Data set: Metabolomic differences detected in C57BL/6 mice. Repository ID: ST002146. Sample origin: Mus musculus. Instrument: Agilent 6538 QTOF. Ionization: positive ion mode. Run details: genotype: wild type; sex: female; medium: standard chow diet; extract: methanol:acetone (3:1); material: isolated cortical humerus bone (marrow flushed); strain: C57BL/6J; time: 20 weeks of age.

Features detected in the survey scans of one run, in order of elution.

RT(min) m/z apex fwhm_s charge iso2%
5.29 178.006 2.5e3 16 - -
5.29 608.386 2.3e3 7 - -
5.29 297.074 2.1e3 10 - -
5.29 841.568 2.0e3 27 - -
5.29 740.517 1.9e3 14 - -
5.29 862.543 1.9e3 34 1 -
5.29 800.542 1.7e3 8 - -
5.29 602.336 1.7e3 16 - -
5.29 737.529 1.6e3 11 - -
5.29 882.508 1.6e3 54 - -
5.29 149.115 1.4e3 29 - -
5.32 804.503 2.7e3 10 - -
5.32 856.500 2.6e3 19 1 -
5.32 107.965 2.4e3 23 - -
5.32 508.295 2.2e3 11 - -
5.32 764.943 1.9e3 7 - -
5.32 196.070 1.9e3 12 - -
5.32 111.088 1.8e3 14 - -
5.32 582.336 1.8e3 12 - -
5.32 215.961 1.7e3 23 - -
5.32 760.505 1.4e3 11 - -
5.32 636.374 1.3e3 18 - -
5.34 447.761 3.2e3 10 2 -
5.34 550.342 2.2e3 12 - -
5.34 369.265 2.0e3 8 - -
5.34 578.339 2.0e3 16 - -
5.34 451.744 1.6e3 8 - -
5.34 774.534 1.5e3 8 - -
5.34 606.363 1.5e3 12 - -
5.34 844.521 1.3e3 10 - -
5.36 893.463 7.6e3 8 1 24
5.36 814.546 6.2e3 20 1 33
5.36 580.357 5.6e3 8 1 -
5.36 872.531 4.7e3 8 1 -
5.36 536.326 3.3e3 12 - -
5.36 900.558 2.9e3 8 1 -
5.36 622.362 2.2e3 26 - -
5.36 762.511 2.0e3 15 1 -
5.36 138.904 1.7e3 8 - -
5.36 850.504 1.4e3 10 - -
